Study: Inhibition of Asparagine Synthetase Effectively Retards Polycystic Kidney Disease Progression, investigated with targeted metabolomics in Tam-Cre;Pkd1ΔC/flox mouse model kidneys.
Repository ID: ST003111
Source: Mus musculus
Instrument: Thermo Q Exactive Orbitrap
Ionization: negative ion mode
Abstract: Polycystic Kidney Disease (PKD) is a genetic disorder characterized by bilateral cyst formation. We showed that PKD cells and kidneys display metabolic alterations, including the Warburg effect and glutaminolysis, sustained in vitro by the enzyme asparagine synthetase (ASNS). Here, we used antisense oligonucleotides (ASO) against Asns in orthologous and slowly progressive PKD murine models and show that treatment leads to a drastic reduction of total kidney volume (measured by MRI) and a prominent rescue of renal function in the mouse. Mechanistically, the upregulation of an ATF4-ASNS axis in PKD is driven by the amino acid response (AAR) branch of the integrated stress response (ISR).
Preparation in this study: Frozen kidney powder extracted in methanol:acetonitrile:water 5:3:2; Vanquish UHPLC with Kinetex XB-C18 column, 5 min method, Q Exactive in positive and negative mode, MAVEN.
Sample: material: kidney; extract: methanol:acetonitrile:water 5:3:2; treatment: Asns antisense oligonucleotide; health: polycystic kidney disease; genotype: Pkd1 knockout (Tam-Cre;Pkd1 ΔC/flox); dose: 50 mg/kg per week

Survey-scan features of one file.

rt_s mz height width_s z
40 466.124 4.2e5 1 -
40 341.109 3.9e5 1 -
40 401.130 3.4e5 1 -
40 160.935 2.4e5 1 -
40 225.099 4.3e5 1 -
40 203.104 2.6e5 1 -
41 111.020 6.8e5 1 -
41 121.030 6.7e5 1 -
41 417.164 6.3e5 1 -
41 156.067 5.7e5 1 -
41 146.028 5.6e5 1 -
41 112.052 5.2e5 1 -
41 233.030 5.0e5 1 -
41 228.124 4.8e5 1 -
41 342.567 4.8e5 1 -
41 129.056 4.4e5 1 -
41 215.092 4.4e5 1 -
41 157.087 4.0e5 1 -
41 159.066 4.0e5 1 -
41 261.134 3.9e5 1 -
41 282.084 3.5e5 1 -
41 185.082 3.4e5 1 -
41 238.021 3.2e5 1 -
41 195.033 3.1e5 1 -
41 223.082 2.9e5 1 -
41 117.056 2.7e5 2 -
41 459.600 2.5e5 2 -
41 142.051 2.5e5 2 -
41 83.014 1.9e5 1 -
41 87.045 1.7e5 2 -
41 307.151 1.6e5 3 -
41 223.046 1.5e5 1 -
41 143.071 1.4e5 1 -
41 219.015 6.7e5 1 -
41 198.075 6.7e5 2 -
41 164.072 6.0e5 1 -
41 266.089 5.7e5 1 -
41 134.047 5.6e5 1 -
41 85.030 4.3e5 1 -
41 271.004 4.3e5 1 -
41 145.014 4.2e5 1 -
41 163.061 3.8e5 3 -
41 222.098 3.4e5 1 -
41 193.072 3.3e5 1 -
41 171.103 2.2e5 2 -
41 200.055 1.3e5 2 -
41 480.123 6.1e5 2 -
41 191.995 5.8e5 2 -
41 204.124 4.9e5 1 -
41 194.989 4.2e5 2 -
41 156.028 4.2e5 3 -
41 384.104 3.6e5 2 -
41 466.107 3.0e5 1 -
41 296.052 2.0e5 2 -
41 548.110 1.8e5 2 -
41 221.121 1.6e5 3 -
41 198.050 1.5e5 2 -
41 222.015 1.5e5 1 -
41 116.973 1.3e5 3 -
41 260.976 1.2e5 2 -
41 101.061 1.1e5 6 -
41 370.017 5.2e5 2 -
41 288.014 4.6e5 2 -
41 452.020 4.0e5 2 -
41 562.126 3.0e5 2 -
41 534.023 2.9e5 1 -
41 170.043 2.9e5 2 -
41 356.001 2.5e5 2 -
41 227.065 2.3e5 2 -
41 616.026 2.0e5 1 -
41 724.984 1.5e5 1 -
41 396.972 9.9e4 6 -
42 427.019 6.8e5 2 1
42 523.001 5.5e5 1 -
42 331.000 4.6e5 6 -
42 605.004 3.9e5 1 -
42 509.022 3.4e5 2 -
42 797.041 2.8e5 1 -
42 656.997 2.7e5 1 -
42 492.991 2.7e5 1 -
42 413.003 2.6e5 2 -
42 410.987 2.5e5 3 -
42 560.978 2.3e5 1 -
42 478.975 2.3e5 1 -
42 642.981 2.2e5 1 -
42 783.026 2.2e5 1 -
42 495.006 2.1e5 1 -
42 687.007 2.0e5 2 -
42 738.999 1.8e5 1 -
42 467.994 1.7e5 3 -
42 364.961 1.6e5 2 -
42 344.979 1.6e5 2 -
42 426.982 1.5e5 1 -
42 740.958 1.3e5 5 -
42 262.976 1.3e5 2 -
42 290.187 1.2e5 2 -
42 591.025 1.2e5 1 -
42 317.977 1.2e5 2 -
42 881.003 1.2e5 1 -
42 508.985 1.1e5 2 -
42 316.979 1.1e5 9 -
42 630.113 1.1e5 1 -
42 602.010 1.1e5 1 -
42 590.989 1.0e5 1 -
42 821.003 9.9e4 1 -
42 524.959 7.3e4 5 -
42 617.984 6.9e4 2 -
42 716.997 6.8e5 2 1
42 224.023 6.2e5 6 -
42 813.016 3.3e5 2 1
42 620.978 3.2e5 2 -
42 574.993 3.1e5 2 -
42 658.955 2.8e5 2 -
42 702.981 2.7e5 2 -
42 799.000 2.0e5 2 -
42 385.991 2.0e5 3 -
42 895.019 1.7e5 1 -
42 496.097 1.5e5 2 -
42 822.961 1.4e5 2 -
42 784.984 1.4e5 1 -
42 481.983 9.4e4 3 -
42 918.980 9.0e4 2 -
42 480.986 8.3e4 2 -
42 399.980 8.3e4 2 -
42 80.917 4.8e5 36 -
42 814.974 2.4e5 2 1
42 632.000 1.5e5 2 -
42 660.103 1.1e5 2 -
42 500.014 1.0e5 1 -
42 910.993 1.0e5 2 -
42 714.003 9.4e4 2 -
42 414.094 8.3e4 3 -
42 190.016 7.8e4 2 -
42 742.106 7.7e4 1 -
42 535.981 7.1e4 2 -
42 904.963 6.9e4 1 -
43 732.971 4.9e5 5 -
43 374.969 4.6e5 5 -
43 538.975 3.8e5 2 -
43 754.973 1.9e5 4 -
43 549.997 1.8e5 2 -
43 836.976 1.7e5 2 -
43 578.100 1.6e5 2 -
43 487.965 1.5e5 5 -
43 652.966 1.3e5 5 -
43 718.955 1.1e5 4 -
43 483.968 1.0e5 2 -
43 896.976 1.0e5 1 -
43 926.966 9.6e4 1 -
43 647.974 7.9e4 2 -
43 442.956 7.6e4 3 -
43 72.112 5.5e4 2 -
43 583.984 3.1e5 5 -
43 748.945 3.0e5 5 -
43 828.989 2.5e5 4 -
43 636.952 2.2e5 4 -
43 763.963 1.2e5 5 -
43 145.098 1.2e5 5 -
43 360.953 7.6e4 4 -
43 456.972 4.1e5 5 -
43 554.949 2.8e5 5 -
43 853.952 7.0e4 2 -
43 756.932 1.7e5 5 -
43 221.984 1.4e5 3 -
43 606.999 1.3e5 5 -
43 780.893 1.0e5 4 -
43 565.971 7.8e4 2 -
44 779.937 1.3e5 3 1
44 570.923 1.3e5 5 -
44 95.025 6.8e4 3 -
44 472.946 2.1e5 5 -
44 936.912 6.5e4 4 -
44 660.913 6.4e4 4 -
44 420.972 4.1e5 5 -
44 248.997 3.0e5 6 -
44 576.952 2.1e5 6 -
44 362.988 1.2e5 4 -
44 744.911 8.7e4 4 -
44 255.107 7.6e4 4 -
44 496.961 6.9e4 3 -
44 540.933 6.2e4 3 -
44 227.101 1.7e5 5 -
44 308.940 9.6e4 5 -
44 323.959 6.6e4 5 -
44 496.907 5.6e4 2 -
45 346.974 3.8e5 5 -
45 510.923 2.1e5 5 -
45 488.959 1.7e5 5 -
45 472.985 1.1e5 4 -
45 578.910 8.3e4 4 -
45 886.856 8.2e4 3 -
45 862.895 6.6e4 2 -
45 151.026 6.2e4 1 -
45 322.000 6.1e5 5 -
45 540.970 3.6e5 4 -
45 674.929 2.3e5 5 -
45 390.943 2.2e5 5 -
45 510.980 1.9e5 5 -
45 212.090 1.6e5 2 -
45 443.996 1.1e5 4 -
45 624.914 1.1e5 3 -
45 354.943 9.9e4 3 -
45 758.890 9.3e4 3 -
45 638.948 8.9e4 4 -
45 264.016 8.4e4 4 -
45 141.026 7.9e4 3 -
45 135.031 7.5e4 2 -
45 562.936 6.5e4 2 -
45 314.969 5.7e4 1 -
45 666.961 5.6e4 2 -
45 205.035 5.4e4 1 -
45 584.939 4.5e5 5 -
45 666.942 4.1e5 5 1
45 502.936 3.9e5 5 -
45 696.931 3.5e5 4 1
45 292.966 3.1e5 5 -
45 166.994 2.5e5 8 -
45 844.963 2.4e5 5 -
45 690.903 2.4e5 4 -
45 682.955 2.1e5 3 -
45 173.104 2.0e5 8 -
45 308.980 2.0e5 3 -
45 868.924 1.8e5 4 -
45 666.981 1.7e5 5 -
45 630.902 1.5e5 3 -
45 646.934 1.3e5 4 -
45 652.926 1.3e5 4 -
45 338.929 1.1e5 5 -
45 435.951 1.1e5 4 -
45 876.911 1.0e5 3 -
45 760.885 9.1e4 4 -
45 615.931 8.6e4 4 -
45 542.911 6.7e4 3 -
46 584.978 3.0e5 5 1
46 362.948 2.8e5 5 -
46 307.985 2.0e5 4 -
46 600.912 1.7e5 4 -
46 830.948 1.6e5 5 -
46 622.973 1.2e5 4 -
46 838.935 1.2e5 4 -
46 460.965 1.1e5 5 -
46 698.890 9.0e4 4 -
46 526.936 7.4e4 2 -
46 745.919 6.9e4 2 -
46 692.902 6.2e4 2 -
46 210.963 6.0e4 5 -
46 145.965 5.5e4 4 -
46 322.955 5.7e5 4 -
46 113.022 5.2e5 4 -
46 590.968 4.5e5 5 1
46 444.951 3.8e5 4 -
46 426.961 3.6e5 4 1
46 672.971 3.3e5 5 -
46 608.900 2.7e5 4 -
46 770.947 2.6e5 5 -
46 532.925 2.4e5 4 -
46 526.954 2.3e5 3 -
46 682.916 2.2e5 4 -
46 772.906 1.8e5 3 -
46 764.919 1.6e5 4 -
46 852.950 1.6e5 5 -
46 794.908 1.2e5 3 -
46 846.922 1.1e5 4 -
46 764.959 1.1e5 4 -
46 222.135 9.8e4 6 -
46 928.925 8.6e4 2 -
46 958.915 7.7e4 3 -
46 812.929 7.2e4 3 -
46 684.914 7.1e4 2 -
46 810.939 7.1e4 2 -
46 541.973 6.6e4 3 -
46 714.922 6.4e4 3 -
46 602.911 6.0e4 2 -
46 594.924 5.9e4 2 -
46 280.985 5.7e4 4 -
46 826.913 5.5e4 2 -
46 606.941 5.9e5 4 1
46 524.938 5.1e5 4 -
46 322.995 4.9e5 5 -
46 688.945 4.6e5 5 1
46 762.960 4.3e5 5 -
46 508.964 3.9e5 5 1
46 524.996 3.8e5 5 -
46 786.922 2.8e5 3 -
46 778.934 2.6e5 4 -
46 436.946 1.8e5 4 -
46 494.949 1.7e5 6 -
46 406.956 1.7e5 5 -
46 328.984 1.7e5 4 -
46 662.908 1.7e5 2 -
46 240.992 1.5e5 5 -
46 854.909 1.5e5 5 -
46 712.905 1.3e5 2 -
46 405.962 1.3e5 5 -
46 239.997 1.3e5 5 -
46 870.882 1.1e5 4 -
46 504.934 1.1e5 4 -
46 900.873 1.0e5 3 -
46 942.940 9.6e4 5 -
46 950.928 9.2e4 4 -
46 213.086 9.1e4 5 -
46 585.942 8.6e4 4 -
46 892.885 8.2e4 2 -
46 630.960 7.2e4 4 -
46 722.891 7.2e4 2 -
46 446.949 6.7e4 2 -
46 542.968 6.6e4 1 -
46 704.919 5.1e5 4 1
46 622.915 4.7e5 3 1
46 224.978 4.5e5 5 -
46 614.928 3.4e5 4 -
46 428.977 3.2e5 5 -
46 556.944 2.9e5 3 -
46 592.926 2.7e5 5 -
46 884.898 2.0e5 4 -
46 412.946 1.6e5 5 -
46 860.937 1.6e5 4 -
46 113.993 1.4e5 5 -
46 616.926 1.1e5 2 -
46 542.928 1.1e5 4 -
46 818.869 1.1e5 3 -
46 586.937 1.1e5 4 -
46 728.937 1.0e5 3 -
46 804.853 8.9e4 1 -
46 572.918 8.4e4 4 -
46 632.918 8.2e4 3 -
46 584.960 8.1e4 4 -
46 421.976 8.0e4 4 -
46 466.954 7.9e4 3 -
46 548.957 7.1e4 3 -
46 406.917 7.1e4 3 -
46 826.858 6.7e4 1 -
46 444.933 5.4e4 2 -
47 474.941 4.4e5 3 -
47 540.912 3.8e5 3 -
47 352.945 3.8e5 4 -
47 294.960 3.8e5 4 -
47 420.932 3.2e5 4 -
47 720.893 2.9e5 3 -
47 638.889 2.8e5 4 -
47 264.971 2.5e5 6 -
47 706.877 2.2e5 3 -
47 802.895 2.1e5 2 -
47 526.897 2.0e5 4 -
47 556.886 1.9e5 1 -
47 254.968 1.8e5 4 -
47 624.874 1.6e5 3 -
47 490.915 1.5e5 2 -
47 736.866 1.4e5 3 -
47 488.920 1.4e5 4 -
47 564.931 1.3e5 4 -
47 518.909 1.2e5 3 -
47 788.879 1.2e5 4 -
47 450.922 1.2e5 4 -
47 580.905 1.2e5 2 -
47 654.863 1.2e5 2 -
47 324.954 1.1e5 4 -
47 678.882 1.1e5 3 -
47 280.945 1.1e5 5 -
47 594.884 1.1e5 4 -
47 476.938 1.0e5 2 -
47 676.887 9.3e4 4 -
47 430.935 8.0e4 3 -
47 332.958 7.9e4 5 -
47 394.935 7.8e4 3 -
47 722.851 7.5e4 4 -
47 296.959 7.2e4 4 -
47 646.876 6.9e4 1 -
47 596.879 6.9e4 3 -
47 316.984 6.7e4 3 -
47 346.056 5.7e4 10 -
47 114.980 4.2e5 3 -
47 442.935 3.7e5 4 -
47 392.937 3.7e5 3 -
47 344.958 3.5e5 4 -
47 196.983 3.4e5 5 -
47 84.991 3.0e5 5 -
47 246.981 2.6e5 5 -
47 458.909 2.0e5 2 -
47 460.925 1.6e5 4 -
47 378.922 1.1e5 4 -
47 482.928 1.1e5 3 -
47 542.871 9.9e4 3 -
47 498.902 8.9e4 2 -
47 474.883 8.7e4 1 -
47 310.934 8.3e4 1 -
47 408.912 8.1e4 1 -
47 548.899 6.3e4 1 -
47 460.907 6.1e4 2 -
47 262.955 5.6e5 2 1
47 360.932 3.9e5 2 1
47 278.929 3.9e5 2 -
47 128.960 2.9e5 4 -
47 290.187 1.7e5 1 -
47 376.906 1.7e5 2 -
47 158.970 1.7e5 3 -
47 428.920 1.4e5 3 -
47 362.891 1.3e5 1 -
47 444.893 1.2e5 2 -
47 400.925 1.2e5 1 -
